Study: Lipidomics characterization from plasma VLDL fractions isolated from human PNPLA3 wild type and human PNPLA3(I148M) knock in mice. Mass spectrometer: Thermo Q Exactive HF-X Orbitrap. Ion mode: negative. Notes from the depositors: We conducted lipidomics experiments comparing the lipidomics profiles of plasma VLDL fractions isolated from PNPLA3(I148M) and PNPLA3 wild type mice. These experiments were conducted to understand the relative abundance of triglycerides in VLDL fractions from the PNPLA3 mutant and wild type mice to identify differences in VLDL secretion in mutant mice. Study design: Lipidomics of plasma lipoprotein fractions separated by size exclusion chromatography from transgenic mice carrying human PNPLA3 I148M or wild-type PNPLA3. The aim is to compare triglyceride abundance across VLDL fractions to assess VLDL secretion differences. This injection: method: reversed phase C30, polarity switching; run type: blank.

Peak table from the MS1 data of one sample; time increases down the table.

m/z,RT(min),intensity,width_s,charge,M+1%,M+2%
250.9809,20.37,1.3e5,27,-,-,-
681.6693,20.37,1.1e5,11,-,-,-
733.7454,20.38,1.5e5,32,-,-,-
705.6531,20.38,1.4e5,8,-,-,-
454.4358,20.38,1.3e5,43,-,-,-
399.9600,20.38,1.3e5,11,-,-,-
230.0976,20.38,1.2e5,8,-,-,-
257.1254,20.38,1.1e5,6,-,-,-
259.9359,20.38,1.0e5,8,-,-,-
611.5853,20.38,8.0e4,5,-,-,-
569.5410,20.40,1.6e5,71,-,-,-
1592.3770,20.40,1.4e5,5,1,153,-
763.6054,20.40,1.3e5,11,-,-,-
246.9776,20.40,1.2e5,18,-,-,-
414.1248,20.41,1.5e5,54,-,-,-
526.4544,20.41,1.4e5,25,-,-,-
472.9118,20.41,1.1e5,9,-,-,-
213.0990,20.41,9.8e4,18,-,-,-
586.5344,20.43,1.7e5,23,-,-,-
203.0599,20.43,1.4e5,17,-,-,-
719.6502,20.43,1.1e5,6,-,-,-
644.9616,20.43,9.9e4,8,-,-,-
362.8759,20.44,1.5e5,18,-,-,-
269.1401,20.44,1.2e5,8,-,-,-
428.1021,20.44,1.1e5,9,-,-,-
374.9068,20.44,9.3e4,12,-,-,-
229.0508,20.45,1.6e5,31,-,-,-
486.9522,20.45,1.1e5,7,-,-,-
248.7754,20.47,1.6e5,11,-,-,-
514.9217,20.47,1.4e5,23,-,-,-
490.8588,20.47,1.4e5,11,-,-,-
655.6169,20.47,1.3e5,14,-,-,-
315.0820,20.47,1.3e5,11,-,-,-
789.8088,20.47,1.2e5,5,-,-,-
508.8941,20.47,1.2e5,18,-,-,-
442.8951,20.47,1.0e5,6,-,-,-
238.0078,20.47,7.9e4,7,-,-,-
608.8466,20.48,1.3e5,11,-,-,-
539.4873,20.48,1.3e5,40,-,-,-
294.1795,20.48,1.2e5,10,-,-,-
295.0361,20.48,1.2e5,15,-,-,-
582.5573,20.50,2.5e5,103,-,-,-
553.4825,20.50,1.8e5,67,-,-,-
232.9318,20.50,1.4e5,31,-,-,-
248.8270,20.50,1.3e5,26,-,-,-
317.0968,20.50,1.2e5,12,-,-,-
633.6210,20.50,9.8e4,12,-,-,-
781.6151,20.50,9.2e4,8,-,-,-
258.1214,20.50,7.5e4,6,-,-,-
577.5574,20.51,1.6e5,46,-,-,-
204.9402,20.51,1.3e5,5,-,-,-
243.0604,20.51,1.3e5,28,-,-,-
301.5276,20.51,1.2e5,12,-,-,-
204.9699,20.51,1.2e5,9,-,-,-
272.0506,20.53,2.3e5,211,-,-,-
766.7371,20.53,1.6e5,4,-,-,-
521.9149,20.53,1.5e5,27,-,-,-
250.1595,20.53,1.4e5,28,-,-,-
1029.8744,20.53,1.4e5,11,-,-,-
247.7954,20.53,1.3e5,8,-,-,-
838.9483,20.53,1.1e5,5,-,-,-
530.4699,20.54,1.6e5,6,-,-,-
775.7921,20.54,1.6e5,11,-,-,-
620.8651,20.54,1.5e5,38,-,-,-
1011.8724,20.54,1.4e5,31,-,-,-
249.1746,20.54,1.1e5,10,-,-,-
792.7903,20.54,9.2e4,3,-,-,-
287.0694,20.56,1.4e5,24,-,-,-
666.6525,20.56,1.3e5,12,-,-,-
665.6263,20.57,1.9e5,19,-,-,-
1966.9330,20.57,1.7e5,14,-,-,-
429.3572,20.57,1.5e5,58,-,-,-
245.9889,20.57,1.4e5,21,-,-,-
1633.9496,20.57,1.3e5,4,-,-,-
446.9068,20.57,1.1e5,22,-,-,-
300.9762,20.57,1.0e5,11,-,-,-
641.4618,20.57,9.7e4,4,-,-,-
230.0416,20.57,9.3e4,17,-,-,-
614.5672,20.58,1.5e5,42,-,-,-
859.8863,20.58,1.2e5,7,-,-,-
1567.9681,20.58,8.8e4,15,-,-,-
374.9069,20.60,8.9e4,10,-,-,-
789.8089,20.61,1.4e5,7,-,-,-
483.4248,20.61,1.2e5,17,-,-,-
697.5235,20.63,1.9e5,49,-,-,-
246.9776,20.63,1.4e5,7,-,-,-
469.4269,20.63,1.2e5,12,-,-,-
384.0835,20.63,1.0e5,9,-,-,-
1733.9480,20.64,1.4e5,5,-,-,-
595.5949,20.64,1.3e5,10,-,-,-
540.8351,20.64,1.1e5,5,-,-,-
1029.8745,20.66,1.5e5,3,-,-,-
248.8300,20.66,1.4e5,9,-,-,-
504.8772,20.66,1.2e5,7,-,-,-
781.6155,20.66,1.2e5,6,-,-,-
639.5621,20.66,1.1e5,17,-,-,-
285.9675,20.66,1.1e5,7,-,-,-
588.8353,20.67,1.5e5,22,-,-,-
249.1183,20.67,1.4e5,103,-,-,-
227.0282,20.67,9.8e4,15,-,-,-
873.9041,20.69,1.4e5,8,-,-,-
399.9600,20.69,1.0e5,13,-,-,-
221.9994,20.70,1.2e5,23,-,-,-
618.8674,20.70,1.2e5,18,-,-,-
721.6914,20.70,1.1e5,6,-,-,-
367.1352,20.72,1.8e5,21,-,-,-
586.8385,20.72,1.8e5,41,-,-,-
563.5420,20.72,1.4e5,6,-,-,-
490.8588,20.72,1.4e5,5,-,-,-
345.9830,20.72,1.3e5,12,-,-,-
633.6205,20.72,1.2e5,6,-,-,-
262.9896,20.72,1.0e5,8,-,-,-
442.8944,20.72,9.1e4,6,-,-,-
665.6255,20.73,1.9e5,5,-,-,-
511.4366,20.73,1.4e5,21,-,-,-
567.5624,20.73,1.3e5,29,-,-,-
314.1089,20.73,1.1e5,14,-,-,-
244.1068,20.73,1.0e5,11,-,-,-
204.9403,20.73,1.0e5,5,-,-,-
854.9616,20.74,1.4e5,30,-,-,-
426.9512,20.74,1.4e5,26,-,-,-
725.5551,20.74,1.2e5,16,-,-,-
362.8760,20.74,1.2e5,15,-,-,-
663.5867,20.76,1.4e5,10,-,-,-
666.6520,20.76,1.3e5,13,-,-,-
581.5125,20.77,1.4e5,55,-,-,-
200.9191,20.77,1.4e5,11,-,-,-
212.9106,20.77,1.3e5,30,-,-,-
623.6271,20.77,1.3e5,14,-,-,-
522.9109,20.77,1.2e5,45,-,-,-
371.1688,20.77,1.2e5,4,-,-,-
793.7651,20.77,1.2e5,14,-,-,-
224.8618,20.79,2.2e5,29,-,-,-
384.0832,20.79,1.4e5,27,-,-,-
595.5948,20.79,1.3e5,4,-,-,-
208.0727,20.79,1.1e5,14,-,-,-
556.8710,20.80,1.6e5,26,-,-,-
443.3733,20.80,1.6e5,39,-,-,-
426.9853,20.80,1.5e5,33,-,-,-
250.1595,20.80,1.5e5,18,-,-,-
642.5968,20.80,1.2e5,7,-,-,-
511.4366,20.82,1.4e5,4,-,-,-
247.0941,20.82,9.3e4,20,-,-,-
244.0554,20.83,2.2e5,17,-,-,-
218.0781,20.83,1.7e5,43,-,-,-
317.0969,20.83,1.4e5,11,-,-,-
702.5887,20.85,1.8e5,40,-,-,-
386.1302,20.85,1.3e5,25,-,-,-
494.8531,20.85,1.1e5,3,-,-,-
655.6154,20.85,1.1e5,5,-,-,-
670.6306,20.85,1.0e5,6,-,-,-
715.6143,20.85,1.0e5,12,-,-,-
597.5734,20.86,1.9e5,91,-,-,-
821.7968,20.86,1.3e5,8,-,-,-
511.4553,20.86,1.2e5,32,-,-,-
467.9482,20.86,1.1e5,4,-,-,-
295.0361,20.86,1.0e5,11,-,-,-
558.5032,20.88,2.2e5,21,-,-,-
639.5619,20.88,1.5e5,12,-,-,-
727.6008,20.88,1.2e5,17,-,-,-
414.1249,20.88,1.2e5,7,-,-,-
341.1581,20.88,1.1e5,9,-,-,-
238.9317,20.89,1.7e5,9,-,-,-
273.1206,20.89,1.3e5,13,-,-,-
460.8919,20.89,1.2e5,7,-,-,-
372.1272,20.89,1.2e5,5,-,-,-
230.0416,20.89,1.1e5,7,-,-,-
669.4922,20.90,1.8e5,10,-,-,-
229.0506,20.90,1.5e5,11,-,-,-
374.9072,20.90,1.4e5,25,-,-,-
818.8435,20.90,1.2e5,6,-,-,-
228.9054,20.90,8.6e4,12,-,-,-
300.0817,20.92,1.4e5,21,-,-,-
1065.9954,20.92,8.9e4,8,-,-,-
236.9300,20.93,1.6e5,48,-,-,-
554.5263,20.93,1.5e5,29,-,-,-
697.5237,20.93,1.3e5,10,-,-,-
239.1294,20.93,1.3e5,14,-,-,-
442.8947,20.93,1.2e5,13,-,-,-
227.0283,20.93,8.5e4,6,-,-,-
605.5891,20.95,1.9e5,73,-,-,-
284.9429,20.95,1.5e5,36,-,-,-
776.7968,20.95,1.2e5,13,-,-,-
427.1561,20.95,8.5e4,8,-,-,-
725.6925,20.98,2.5e5,42,-,-,-
216.1178,20.98,1.6e5,149,-,-,-
569.5407,20.98,1.3e5,9,-,-,-
243.0603,20.98,1.1e5,18,-,-,-
440.4194,20.99,1.6e5,21,-,-,-
345.9824,20.99,1.2e5,6,-,-,-
245.9890,20.99,1.1e5,10,-,-,-
237.0758,21.01,1.9e5,40,-,-,-
248.7759,21.01,1.5e5,6,-,-,-
702.5887,21.01,1.3e5,9,-,-,-
232.9318,21.01,1.3e5,16,-,-,-
248.9367,21.02,1.8e5,8,-,-,-
249.1735,21.02,1.5e5,6,-,-,-
292.0904,21.02,1.3e5,43,-,-,-
586.9027,21.02,1.2e5,5,-,-,-
737.5833,21.04,2.0e5,27,-,-,-
567.4982,21.04,2.0e5,159,-,-,-
1667.9615,21.04,1.5e5,6,-,-,-
342.0534,21.04,1.4e5,56,-,-,-
490.8591,21.04,1.4e5,35,-,-,-
200.9190,21.04,1.3e5,10,-,-,-
753.5858,21.04,1.2e5,18,-,-,-
663.5880,21.04,1.2e5,10,-,-,-
269.1401,21.04,1.1e5,16,-,-,-
620.8645,21.04,1.0e5,6,-,-,-
301.5284,21.04,9.6e4,6,-,-,-
644.9611,21.04,9.6e4,8,-,-,-
591.5740,21.05,1.4e5,11,-,-,-
371.9016,21.05,1.1e5,6,-,-,-
498.4432,21.07,1.2e5,44,-,-,-
804.8263,21.08,1.4e5,8,-,-,-
568.8911,21.08,1.4e5,7,-,-,-
229.0375,21.09,1.5e5,10,-,-,-
246.9776,21.09,1.4e5,43,-,-,-
539.5286,21.09,1.1e5,9,-,-,-
637.5950,21.11,2.5e5,25,-,-,-
793.7653,21.11,1.8e5,23,-,-,-
766.7370,21.11,1.6e5,25,-,-,-
301.1154,21.11,1.4e5,34,-,-,-
847.8487,21.11,1.4e5,5,-,-,-
371.1688,21.11,1.2e5,10,-,-,-
301.5266,21.11,1.1e5,6,-,-,-
300.9761,21.12,1.3e5,28,-,-,-
500.9068,21.14,2.1e5,17,-,-,-
614.5672,21.14,1.9e5,9,-,-,-
588.8358,21.14,1.7e5,76,-,-,-
606.8487,21.14,1.4e5,18,-,-,-
1011.8719,21.14,1.3e5,14,-,-,-
442.8947,21.14,1.2e5,7,-,-,-
287.0697,21.14,1.1e5,8,-,-,-
427.1567,21.14,9.8e4,11,-,-,-
1366.9788,21.15,2.1e5,53,-,-,-
692.6219,21.15,1.6e5,16,-,-,-
227.0280,21.15,1.1e5,6,-,-,-
492.8564,21.17,1.8e5,87,-,-,-
446.9068,21.17,1.8e5,9,-,-,-
669.4923,21.17,1.4e5,7,-,-,-
486.9522,21.17,1.3e5,24,-,-,-
457.1675,21.17,1.3e5,8,-,-,-
460.8921,21.17,1.2e5,11,-,-,-
670.6305,21.17,1.1e5,4,-,-,-
280.0901,21.18,2.2e5,271,-,-,-
697.5229,21.18,1.3e5,5,-,-,-
362.8763,21.18,1.1e5,5,-,-,-
247.9800,21.18,1.0e5,6,-,-,-
515.4549,21.18,9.6e4,7,-,-,-
821.7972,21.20,1.5e5,14,-,-,-
1126.0064,21.20,1.3e5,9,-,-,-
526.4546,21.20,1.3e5,30,-,-,-
747.6815,21.20,1.2e5,6,-,-,-
584.9071,21.20,1.0e5,19,-,-,-
610.5891,21.21,2.5e5,45,-,-,-
798.6076,21.21,2.3e5,93,-,-,-
586.8385,21.21,2.0e5,98,-,-,-
250.1595,21.21,1.4e5,15,-,-,-
248.8304,21.21,1.4e5,5,-,-,-
554.5265,21.21,1.4e5,11,-,-,-
530.4706,21.21,1.3e5,29,-,-,-
221.9994,21.21,1.2e5,13,-,-,-
232.9320,21.21,1.2e5,9,-,-,-
314.1091,21.21,1.1e5,13,-,-,-
597.5732,21.22,1.6e5,34,-,-,-
472.9364,21.22,1.6e5,84,-,-,-
399.9601,21.22,1.5e5,24,-,-,-
639.5621,21.22,1.4e5,13,-,-,-
641.4603,21.22,8.2e4,6,-,-,-
508.8940,21.24,1.2e5,9,-,-,-
809.7858,21.24,1.2e5,6,-,-,-
467.9480,21.24,1.2e5,19,-,-,-
519.9197,21.24,8.7e4,6,-,-,-
744.5993,21.25,1.7e5,20,-,-,-
665.6250,21.25,1.2e5,7,-,-,-
537.4694,21.25,9.8e4,5,-,-,-
655.6150,21.27,1.5e5,36,-,-,-
915.9496,21.27,1.3e5,10,-,-,-
442.8950,21.27,1.2e5,5,-,-,-
440.4197,21.28,1.4e5,23,-,-,-
284.9429,21.28,1.4e5,23,-,-,-
504.8770,21.28,1.3e5,35,-,-,-
691.6187,21.30,2.3e5,38,-,-,-
539.4868,21.30,1.4e5,20,-,-,-
567.5618,21.30,1.4e5,23,-,-,-
285.9672,21.30,1.2e5,8,-,-,-
543.4875,21.31,2.0e5,16,-,-,-
386.1302,21.31,1.3e5,7,-,-,-
365.1350,21.31,1.1e5,6,-,-,-
901.9341,21.33,1.5e5,6,-,-,-
278.1110,21.33,1.2e5,15,-,-,-
303.9140,21.33,9.8e4,10,-,-,-
374.9070,21.34,1.9e5,7,-,-,-
329.1585,21.34,1.8e5,101,-,-,-
249.0229,21.34,1.5e5,9,-,-,-
656.8864,21.34,1.4e5,30,-,-,-
542.8554,21.34,1.3e5,21,-,-,-
541.4618,21.34,1.2e5,8,-,-,-
257.1255,21.34,1.1e5,6,-,-,-
248.7760,21.34,9.9e4,7,-,-,-
446.9064,21.35,2.1e5,27,-,-,-
763.6064,21.35,1.7e5,23,-,-,-
426.9853,21.35,1.6e5,36,-,-,-
300.9761,21.35,1.1e5,11,-,-,-
710.6465,21.37,1.4e5,23,-,-,-
1733.9446,21.37,1.3e5,4,-,-,-
935.9376,21.37,1.1e5,6,-,-,-
793.6301,21.38,2.0e5,24,-,-,-
414.1249,21.38,1.4e5,16,-,-,-
344.0911,21.38,1.3e5,9,-,-,-
540.8338,21.38,1.0e5,4,-,-,-
346.8723,21.38,9.1e4,10,-,-,-
539.4676,21.40,1.8e5,183,-,-,-
619.6044,21.40,1.3e5,20,-,-,-
314.1091,21.40,1.2e5,5,-,-,-
239.1293,21.40,1.2e5,15,-,-,-
725.5551,21.41,1.9e5,38,-,-,-
1012.8762,21.41,1.4e5,7,-,-,-
727.6490,21.41,1.4e5,10,-,-,-
727.6012,21.41,1.3e5,17,-,-,-
697.5237,21.41,1.3e5,11,-,-,-
733.6844,21.41,1.2e5,11,-,-,-
644.9614,21.41,1.2e5,7,-,-,-
773.6439,21.41,1.1e5,4,-,-,-
850.8312,21.41,1.0e5,5,-,-,-
224.8613,21.43,2.3e5,27,-,-,-
249.2127,21.43,2.2e5,34,-,-,-
511.4365,21.43,1.7e5,43,-,-,-
236.9300,21.43,1.2e5,3,-,-,-
572.8217,21.43,1.2e5,8,-,-,-
301.5260,21.43,1.1e5,5,-,-,-
569.5397,21.43,9.2e4,7,-,-,-
709.7024,21.44,1.4e5,7,-,-,-
264.9344,21.44,1.3e5,18,-,-,-
441.3960,21.44,1.1e5,7,-,-,-
317.2320,21.44,9.8e4,7,-,-,-
208.0495,21.44,8.8e4,9,-,-,-
584.8413,21.46,1.4e5,7,-,-,-
609.6117,21.46,1.3e5,12,-,-,-
469.4270,21.46,1.2e5,10,-,-,-
515.4579,21.46,1.2e5,5,-,-,-
753.5843,21.46,1.1e5,7,-,-,-
247.9800,21.46,1.1e5,10,-,-,-
274.9768,21.47,1.5e5,12,-,-,-
860.8909,21.47,1.5e5,6,-,-,-
386.1300,21.47,1.4e5,9,-,-,-
294.1795,21.47,1.3e5,31,-,-,-
470.9133,21.47,1.2e5,20,-,-,-
480.9601,21.47,1.1e5,6,-,-,-
781.6148,21.47,1.0e5,5,-,-,-
747.6817,21.48,1.4e5,13,-,-,-
248.7758,21.48,1.4e5,6,-,-,-
249.1736,21.48,1.2e5,5,-,-,-
943.9814,21.48,1.1e5,9,-,-,-
247.7955,21.50,1.2e5,30,-,-,-
244.1067,21.50,1.1e5,11,-,-,-
566.8929,21.50,1.0e5,5,-,-,-
794.7690,21.51,1.8e5,9,-,-,-
595.5947,21.51,1.6e5,63,-,-,-
581.5782,21.51,1.4e5,44,-,-,-
313.0466,21.53,2.0e5,37,-,-,-
661.6519,21.53,1.6e5,21,-,-,-
915.9509,21.53,1.6e5,10,-,-,-
530.4703,21.53,1.1e5,7,-,-,-
229.1443,21.53,1.0e5,6,-,-,-
208.0726,21.54,1.1e5,15,-,-,-
530.9350,21.54,1.1e5,8,-,-,-
249.2195,21.56,2.3e5,19,-,-,-
929.9658,21.56,1.4e5,11,-,-,-
294.9523,21.56,9.9e4,5,-,-,-
229.0505,21.57,1.7e5,37,-,-,-
577.5586,21.57,1.1e5,8,-,-,-
745.7820,21.57,1.0e5,8,-,-,-
1165.9884,21.59,2.3e5,37,-,-,-
653.6376,21.59,2.2e5,145,-,-,-
542.8554,21.59,1.7e5,31,-,-,-
292.0902,21.60,1.4e5,28,-,-,-
401.3264,21.60,1.2e5,23,-,-,-
710.6472,21.61,1.5e5,11,-,-,-
212.9106,21.61,1.4e5,19,-,-,-
236.9299,21.61,1.3e5,10,-,-,-
508.8687,21.61,1.1e5,9,-,-,-
594.9639,21.61,1.0e5,7,-,-,-
1011.8721,21.63,1.8e5,38,-,-,-
460.8925,21.63,1.4e5,19,-,-,-
483.4249,21.63,1.4e5,11,-,-,-
714.6251,21.63,1.3e5,10,-,-,-
421.9430,21.63,1.2e5,9,-,-,-
224.8645,21.64,2.5e5,39,-,-,-
229.0374,21.64,1.7e5,39,-,-,-
655.6139,21.64,1.5e5,18,-,-,-
639.6237,21.64,1.5e5,61,-,-,-
1200.0222,21.64,1.0e5,7,-,-,-
212.9879,21.64,9.2e4,6,-,-,-
1029.8738,21.66,1.6e5,29,-,-,-
246.9775,21.66,1.6e5,11,-,-,-
986.0274,21.66,1.4e5,4,-,-,-
202.9179,21.66,1.0e5,8,-,-,-
249.1498,21.67,2.1e5,39,-,-,-
